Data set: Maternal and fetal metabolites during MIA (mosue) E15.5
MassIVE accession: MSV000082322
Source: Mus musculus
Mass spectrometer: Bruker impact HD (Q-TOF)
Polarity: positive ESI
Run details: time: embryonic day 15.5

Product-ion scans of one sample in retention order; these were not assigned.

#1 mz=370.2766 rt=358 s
BEGIN PEAKS
m_z: 95.085 h: 21
m_z: 153.020 h: 13
m_z: 211.156 h: 13
m_z: 218.028 h: 15
m_z: 224.973 h: 13
m_z: 260.067 h: 18
m_z: 266.282 h: 15
m_z: 317.723 h: 12
m_z: 323.233 h: 11
m_z: 370.276 h: 100
END PEAKS

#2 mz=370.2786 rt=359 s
BEGIN PEAKS
m_z: 76.018 h: 12
m_z: 101.041 h: 11
m_z: 106.083 h: 14
m_z: 127.056 h: 12
m_z: 165.166 h: 11
m_z: 266.282 h: 18
m_z: 285.906 h: 14
m_z: 307.233 h: 11
m_z: 355.057 h: 12
m_z: 370.277 h: 100
END PEAKS

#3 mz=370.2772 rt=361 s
BEGIN PEAKS
m_z: 160.029 h: 7
m_z: 188.123 h: 8
m_z: 266.291 h: 9
m_z: 272.149 h: 7
m_z: 278.107 h: 7
m_z: 322.371 h: 10
m_z: 324.272 h: 10
m_z: 341.306 h: 8
m_z: 368.053 h: 8
m_z: 370.277 h: 100
END PEAKS

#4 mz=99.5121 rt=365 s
BEGIN PEAKS
m_z: 87.003 h: 84
m_z: 88.005 h: 45
m_z: 88.028 h: 70
m_z: 97.009 h: 100
m_z: 98.007 h: 51
END PEAKS

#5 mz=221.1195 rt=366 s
BEGIN PEAKS
m_z: 91.052 h: 17
m_z: 95.088 h: 11
m_z: 115.053 h: 8
m_z: 131.003 h: 9
m_z: 152.048 h: 12
m_z: 162.007 h: 11
m_z: 183.081 h: 11
m_z: 184.104 h: 15
m_z: 212.112 h: 10
m_z: 221.121 h: 100
END PEAKS

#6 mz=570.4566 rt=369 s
BEGIN PEAKS
m_z: 89.058 h: 34
m_z: 133.085 h: 20
m_z: 149.073 h: 10
m_z: 177.114 h: 16
m_z: 184.070 h: 13
m_z: 295.128 h: 13
m_z: 367.214 h: 11
m_z: 371.226 h: 100
m_z: 482.577 h: 16
m_z: 570.456 h: 72
END PEAKS

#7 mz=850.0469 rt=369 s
BEGIN PEAKS
m_z: 184.071 h: 41
m_z: 319.935 h: 23
m_z: 367.964 h: 13
m_z: 431.948 h: 19
m_z: 583.969 h: 14
m_z: 606.386 h: 14
m_z: 685.184 h: 13
m_z: 807.999 h: 100
m_z: 809.000 h: 22
m_z: 850.041 h: 67
END PEAKS

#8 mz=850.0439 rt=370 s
BEGIN PEAKS
m_z: 302.695 h: 5
m_z: 401.276 h: 7
m_z: 494.869 h: 6
m_z: 561.968 h: 6
m_z: 564.096 h: 5
m_z: 655.967 h: 6
m_z: 675.989 h: 10
m_z: 808.000 h: 100
m_z: 809.009 h: 22
m_z: 850.052 h: 33
END PEAKS

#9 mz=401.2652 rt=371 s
BEGIN PEAKS
m_z: 118.969 h: 7
m_z: 156.893 h: 7
m_z: 158.041 h: 6
m_z: 231.169 h: 6
m_z: 299.129 h: 6
m_z: 304.193 h: 6
m_z: 398.761 h: 16
m_z: 399.259 h: 6
m_z: 399.313 h: 12
m_z: 401.268 h: 100
END PEAKS

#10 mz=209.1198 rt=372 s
BEGIN PEAKS
m_z: 118.078 h: 11
m_z: 119.087 h: 13
m_z: 120.082 h: 13
m_z: 131.002 h: 31
m_z: 143.994 h: 17
m_z: 149.018 h: 17
m_z: 149.077 h: 13
m_z: 150.065 h: 18
m_z: 181.104 h: 19
m_z: 209.121 h: 100
END PEAKS

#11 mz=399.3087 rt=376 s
BEGIN PEAKS
m_z: 107.091 h: 11
m_z: 135.081 h: 7
m_z: 135.118 h: 9
m_z: 139.074 h: 7
m_z: 150.984 h: 10
m_z: 288.258 h: 8
m_z: 333.827 h: 8
m_z: 397.305 h: 15
m_z: 397.351 h: 9
m_z: 399.309 h: 100
END PEAKS

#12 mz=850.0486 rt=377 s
BEGIN PEAKS
m_z: 227.928 h: 7
m_z: 229.952 h: 6
m_z: 330.214 h: 7
m_z: 339.943 h: 11
m_z: 543.965 h: 9
m_z: 680.621 h: 10
m_z: 807.998 h: 100
m_z: 808.992 h: 20
m_z: 848.535 h: 13
m_z: 850.053 h: 56
END PEAKS

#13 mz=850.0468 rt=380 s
BEGIN PEAKS
m_z: 184.070 h: 13
m_z: 374.220 h: 8
m_z: 471.954 h: 9
m_z: 563.948 h: 8
m_z: 624.230 h: 8
m_z: 675.968 h: 12
m_z: 807.996 h: 100
m_z: 809.002 h: 17
m_z: 846.554 h: 10
m_z: 850.050 h: 32
END PEAKS

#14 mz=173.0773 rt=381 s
BEGIN PEAKS
m_z: 125.963 h: 7
m_z: 135.921 h: 7
m_z: 148.036 h: 13
m_z: 150.015 h: 11
m_z: 154.929 h: 10
m_z: 154.958 h: 11
m_z: 156.890 h: 8
m_z: 156.982 h: 8
m_z: 157.102 h: 7
m_z: 173.079 h: 100
END PEAKS

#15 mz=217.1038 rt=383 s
BEGIN PEAKS
m_z: 132.072 h: 9
m_z: 133.928 h: 7
m_z: 133.968 h: 6
m_z: 151.941 h: 13
m_z: 165.112 h: 15
m_z: 177.017 h: 7
m_z: 192.140 h: 12
m_z: 217.103 h: 100
END PEAKS

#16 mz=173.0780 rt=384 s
BEGIN PEAKS
m_z: 131.031 h: 7
m_z: 146.980 h: 9
m_z: 150.016 h: 7
m_z: 150.966 h: 6
m_z: 151.942 h: 5
m_z: 153.957 h: 12
m_z: 155.113 h: 5
m_z: 155.915 h: 6
m_z: 155.982 h: 9
m_z: 173.077 h: 100
END PEAKS

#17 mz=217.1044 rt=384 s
BEGIN PEAKS
m_z: 134.887 h: 6
m_z: 135.926 h: 7
m_z: 151.942 h: 8
m_z: 153.931 h: 7
m_z: 153.975 h: 8
m_z: 162.987 h: 9
m_z: 177.008 h: 8
m_z: 192.911 h: 7
m_z: 201.161 h: 9
m_z: 217.102 h: 100
END PEAKS

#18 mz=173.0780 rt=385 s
BEGIN PEAKS
m_z: 85.947 h: 8
m_z: 123.118 h: 8
m_z: 133.931 h: 8
m_z: 149.936 h: 26
m_z: 155.967 h: 16
m_z: 168.969 h: 10
m_z: 169.951 h: 12
m_z: 173.078 h: 100
END PEAKS

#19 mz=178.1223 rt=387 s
BEGIN PEAKS
m_z: 119.048 h: 21
m_z: 178.122 h: 100
END PEAKS

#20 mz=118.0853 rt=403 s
BEGIN PEAKS
m_z: 85.943 h: 10
m_z: 103.954 h: 7
m_z: 115.052 h: 13
m_z: 116.054 h: 9
m_z: 118.086 h: 100
END PEAKS

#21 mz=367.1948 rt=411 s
BEGIN PEAKS
m_z: 121.097 h: 5
m_z: 170.029 h: 7
m_z: 175.027 h: 8
m_z: 184.888 h: 7
m_z: 249.082 h: 9
m_z: 295.102 h: 6
m_z: 308.138 h: 9
m_z: 360.910 h: 5
m_z: 365.135 h: 15
m_z: 367.196 h: 100
END PEAKS

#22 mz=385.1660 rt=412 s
BEGIN PEAKS
m_z: 148.991 h: 26
m_z: 154.995 h: 29
m_z: 189.008 h: 40
m_z: 199.028 h: 25
m_z: 204.012 h: 25
m_z: 211.024 h: 35
m_z: 235.022 h: 32
m_z: 275.056 h: 25
m_z: 383.164 h: 100
m_z: 385.167 h: 52
END PEAKS

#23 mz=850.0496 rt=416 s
BEGIN PEAKS
m_z: 125.086 h: 8
m_z: 401.925 h: 9
m_z: 422.066 h: 8
m_z: 563.963 h: 11
m_z: 675.981 h: 11
m_z: 693.982 h: 9
m_z: 807.911 h: 9
m_z: 807.999 h: 100
m_z: 809.010 h: 16
m_z: 850.046 h: 43
END PEAKS

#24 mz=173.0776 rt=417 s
BEGIN PEAKS
m_z: 108.910 h: 5
m_z: 116.073 h: 6
m_z: 125.961 h: 9
m_z: 131.977 h: 17
m_z: 148.942 h: 11
m_z: 148.972 h: 12
m_z: 173.076 h: 100
END PEAKS

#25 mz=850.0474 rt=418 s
BEGIN PEAKS
m_z: 86.097 h: 7
m_z: 175.118 h: 7
m_z: 429.967 h: 7
m_z: 563.961 h: 7
m_z: 657.395 h: 7
m_z: 675.978 h: 9
m_z: 807.833 h: 7
m_z: 808.001 h: 100
m_z: 809.024 h: 12
m_z: 850.040 h: 32
END PEAKS

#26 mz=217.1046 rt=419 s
BEGIN PEAKS
m_z: 123.081 h: 9
m_z: 133.968 h: 6
m_z: 147.038 h: 11
m_z: 159.119 h: 9
m_z: 174.960 h: 5
m_z: 179.072 h: 10
m_z: 183.098 h: 5
m_z: 190.102 h: 6
m_z: 203.103 h: 6
m_z: 217.104 h: 100
END PEAKS

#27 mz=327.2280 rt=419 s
BEGIN PEAKS
m_z: 83.084 h: 6
m_z: 181.148 h: 8
m_z: 234.887 h: 6
m_z: 245.076 h: 7
m_z: 249.939 h: 6
m_z: 257.883 h: 7
m_z: 266.214 h: 6
m_z: 268.028 h: 6
m_z: 304.998 h: 12
m_z: 327.231 h: 100
END PEAKS

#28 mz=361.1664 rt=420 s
BEGIN PEAKS
m_z: 130.998 h: 31
m_z: 143.002 h: 29
m_z: 177.000 h: 18
m_z: 187.008 h: 18
m_z: 215.022 h: 20
m_z: 223.024 h: 29
m_z: 225.043 h: 23
m_z: 251.053 h: 27
m_z: 359.163 h: 85
m_z: 361.168 h: 100
END PEAKS

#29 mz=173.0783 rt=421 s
BEGIN PEAKS
m_z: 108.092 h: 4
m_z: 121.099 h: 5
m_z: 128.110 h: 4
m_z: 131.955 h: 6
m_z: 137.054 h: 5
m_z: 143.060 h: 4
m_z: 148.071 h: 5
m_z: 149.944 h: 6
m_z: 154.968 h: 7
m_z: 173.079 h: 100
END PEAKS

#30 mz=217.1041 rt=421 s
BEGIN PEAKS
m_z: 81.067 h: 7
m_z: 148.085 h: 4
m_z: 175.992 h: 8
m_z: 176.062 h: 11
m_z: 184.958 h: 8
m_z: 217.103 h: 100
END PEAKS
